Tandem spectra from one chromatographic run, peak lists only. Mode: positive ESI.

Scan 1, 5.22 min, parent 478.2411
mass,Relative
476.2121,13
475.3043,10
462.2238,18
460.2222,48
428.1954,10
328.0816,13
326.0771,13
307.0786,15
306.0688,20
304.0704,100
222.1615,11
182.0395,11
165.0523,13
147.0461,12

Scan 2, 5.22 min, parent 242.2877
mass,Relative
242.2841,100
239.0957,9
237.9586,8
228.0989,6
226.0867,7
223.1700,9
196.9408,7
181.0582,9
180.9725,6
179.1408,8
147.1127,6
133.0312,6

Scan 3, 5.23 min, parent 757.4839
mass,Relative
757.4741,100
752.1207,6
643.1134,7
600.7589,6
597.2572,6
501.2999,8
480.2247,6
478.2560,6
450.1640,6
306.0829,6
301.1742,11
262.0496,7
226.9493,6
208.1374,7

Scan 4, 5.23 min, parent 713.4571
mass,Relative
713.4480,100
692.4709,7
639.7922,6
501.7901,6
483.1424,6
449.1512,7
420.1685,6
406.2821,6
330.1455,8
312.1810,6
302.1857,6
264.1088,6
237.9985,6
111.0821,6

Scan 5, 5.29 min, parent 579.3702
mass,Relative
563.3616,40
325.1961,100
324.2198,20
323.2188,56
321.1896,24
321.1311,47
302.1778,23
301.1746,96
295.1548,18
293.2072,19
281.1371,33
280.1980,23
279.1908,86
263.1290,37

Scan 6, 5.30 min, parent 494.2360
mass,Relative
481.2226,77
479.2169,50
476.2167,52
285.1836,42
279.0656,69
260.0708,100
244.0940,59
242.2850,66
222.1606,47
216.0633,61
183.0186,46
179.1419,63
155.0244,50
147.0426,81

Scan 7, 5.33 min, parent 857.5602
mass,Relative
603.3577,4
579.3644,8
573.3422,8
557.3934,3
551.3632,3
508.1884,2
466.2625,3
349.2104,2
343.1313,2
313.1697,5
303.1781,4
302.1772,26
301.1751,100
295.1546,3

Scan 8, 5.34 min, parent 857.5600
mass,Relative
853.5792,4
600.3013,3
599.4181,4
581.3799,4
580.3629,6
579.3574,4
573.3450,8
349.1661,4
343.1285,4
319.1487,3
313.1673,6
302.1777,15
301.1749,100
295.1560,6

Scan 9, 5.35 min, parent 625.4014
mass,Relative
623.3107,44
551.3618,100
503.2173,32
411.1779,38
371.1654,80
368.2154,33
360.1421,43
313.1640,78
295.1589,59
281.1405,36
279.1939,39
263.1313,43
262.0269,32
212.0744,35

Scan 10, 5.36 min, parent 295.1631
mass,Relative
293.2453,27
293.2093,100
293.1309,9
281.1403,16
275.2004,12
263.1341,16
255.1998,13
221.1138,12
207.1738,9
195.0769,9
160.1311,24
153.0854,10
122.0710,10
121.0573,12

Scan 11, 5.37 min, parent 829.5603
mass,Relative
826.4023,6
579.3560,21
576.2139,6
575.3457,17
574.3457,45
574.2149,24
573.3430,100
554.2256,10
553.2335,9
552.2419,7
313.1674,7
302.1792,6
302.1074,7
301.1754,52

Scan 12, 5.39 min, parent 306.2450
mass,Relative
281.1421,61
274.2166,75
263.1282,100
239.1019,45
229.0857,42
209.1491,64
208.0312,43
201.1576,41
191.1391,45
174.1423,43
164.0618,44
155.0317,63
153.0214,41
53.9447,42

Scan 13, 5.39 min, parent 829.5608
mass,Relative
579.3577,20
576.2192,8
575.3579,8
575.2194,7
574.3447,43
574.2125,23
573.3441,100
553.2388,10
552.2312,9
534.2155,9
378.0710,11
320.0295,8
302.1771,12
301.1744,57

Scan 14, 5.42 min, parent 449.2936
mass,Relative
394.2357,53
373.1713,100
337.1595,93
331.1768,55
313.1700,64
299.1562,53
264.1412,61
264.0959,61
243.1250,63
199.1110,56
188.0732,60
171.0757,55
128.0411,57
112.0490,59

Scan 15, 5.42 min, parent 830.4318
mass,Relative
827.4298,9
579.3615,37
575.2137,8
574.3489,47
574.2152,16
573.3421,100
553.2330,11
552.2366,15
534.2214,10
380.0762,14
378.0716,12
320.0305,9
301.1743,55
265.1512,8

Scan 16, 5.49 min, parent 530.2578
mass,Relative
498.2378,25
496.2439,22
370.1043,29
356.1099,36
355.1094,19
354.1096,60
279.1892,100
277.1763,25
201.0372,18
183.0245,17
164.0696,36
155.0240,22
147.0438,24
146.0623,19

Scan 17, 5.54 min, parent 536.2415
mass,Relative
536.2358,21
534.2217,14
523.3428,3
367.6820,3
290.9808,3
282.1519,3
281.1987,5
280.1966,17
279.1934,100
277.1717,3
265.1680,6
247.1527,4
246.9788,3
155.1114,3

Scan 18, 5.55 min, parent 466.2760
mass,Relative
466.2693,100
464.5565,2
463.2161,3
425.1147,3
424.1962,3
421.1560,3
408.7168,3
319.2136,2
313.1665,4
295.1653,2
285.1006,3
283.0715,2
225.1872,2
211.1426,2

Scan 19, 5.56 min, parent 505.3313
mass,Relative
444.1848,48
385.2790,48
375.1866,53
314.1780,46
301.1681,100
282.1716,48
279.1917,70
275.2122,47
268.0561,45
264.1588,71
251.1173,45
215.0788,42
168.1010,47
58.0026,45

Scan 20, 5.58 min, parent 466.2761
mass,Relative
466.2695,100
464.2218,2
463.2686,2
443.1284,2
440.2185,2
419.1700,3
387.1639,2
339.2028,3
330.1710,2
287.0864,2
283.0513,2
279.1932,2
185.0158,2
176.0488,2

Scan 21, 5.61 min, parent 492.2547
mass,Relative
492.2488,100
490.2584,20
467.6844,13
462.2436,12
380.1562,12
358.0236,11
304.1021,12
289.1233,12
279.1890,12
253.1302,11
222.0421,11
215.0964,13
200.0530,11
56.0119,11

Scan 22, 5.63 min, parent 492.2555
mass,Relative
492.2502,100
447.1705,3
389.9184,3
366.7024,3
365.6818,3
354.8947,3
339.9003,3
320.0693,3
318.2267,3
281.1603,3
234.0126,3
195.1332,3
144.1499,3
136.0855,3

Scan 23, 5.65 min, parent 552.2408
mass,Relative
552.2336,100
550.2093,7
534.2300,9
380.0728,10
379.0789,7
378.0733,25
314.1719,7
313.1672,12
302.0981,7
295.2269,10
295.1592,14
281.1429,7
277.2168,13
207.1747,7

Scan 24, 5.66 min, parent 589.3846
mass,Relative
589.3852,19
445.2598,8
437.1581,8
351.1807,7
335.2184,33
333.1742,9
317.2085,7
301.1736,11
295.2141,7
295.1550,8
280.1964,6
279.1929,100
247.1304,12
201.1298,7

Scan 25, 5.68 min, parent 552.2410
mass,Relative
534.2252,44
509.1322,29
378.0755,66
347.2919,43
337.0732,25
313.1671,100
301.1768,39
295.2256,25
295.1568,60
281.1423,71
279.1912,45
277.2139,87
263.1268,32
171.1020,24

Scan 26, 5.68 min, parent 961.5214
mass,Relative
651.3551,1
521.2496,1
496.1979,1
495.2482,5
494.2458,32
493.2499,28
492.3302,2
492.2480,100
490.3062,1
460.2166,1
333.1703,2
279.0629,2
263.0798,1
245.0986,1

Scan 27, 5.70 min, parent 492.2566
mass,Relative
490.3026,79
489.2582,74
460.2155,91
448.7079,69
434.3165,77
404.1866,66
383.1525,82
310.1307,68
288.9229,64
276.9176,67
241.1058,88
213.2059,70
171.0650,67
136.0761,100

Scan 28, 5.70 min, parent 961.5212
mass,Relative
650.3577,2
570.5234,2
496.2545,2
495.6967,2
495.2478,10
494.2440,35
493.2502,18
492.2484,100
489.2802,2
462.2270,2
461.2118,3
412.0981,2
397.1841,2
301.1769,2

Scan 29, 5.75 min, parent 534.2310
mass,Relative
531.2833,26
520.2363,31
455.2361,21
434.1844,19
389.1395,19
356.1043,30
280.1979,48
279.1937,100
257.0740,21
245.0742,19
213.0929,21
190.0816,19
167.0446,19
147.0669,19

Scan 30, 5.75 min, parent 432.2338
mass,Relative
432.2280,100
396.2928,6
381.2077,6
363.1431,6
361.2874,6
359.2855,6
329.3830,8
319.1387,6
241.0999,7
189.0542,7
151.0536,6
134.0684,7
129.0224,8
119.0862,6

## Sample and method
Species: Cyanobacteria
MS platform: maXis
Preparation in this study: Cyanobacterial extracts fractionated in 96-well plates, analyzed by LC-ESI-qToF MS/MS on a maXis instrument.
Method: LC-ESI-qToF MS/MS, maXis
Study: Cyanobacteria
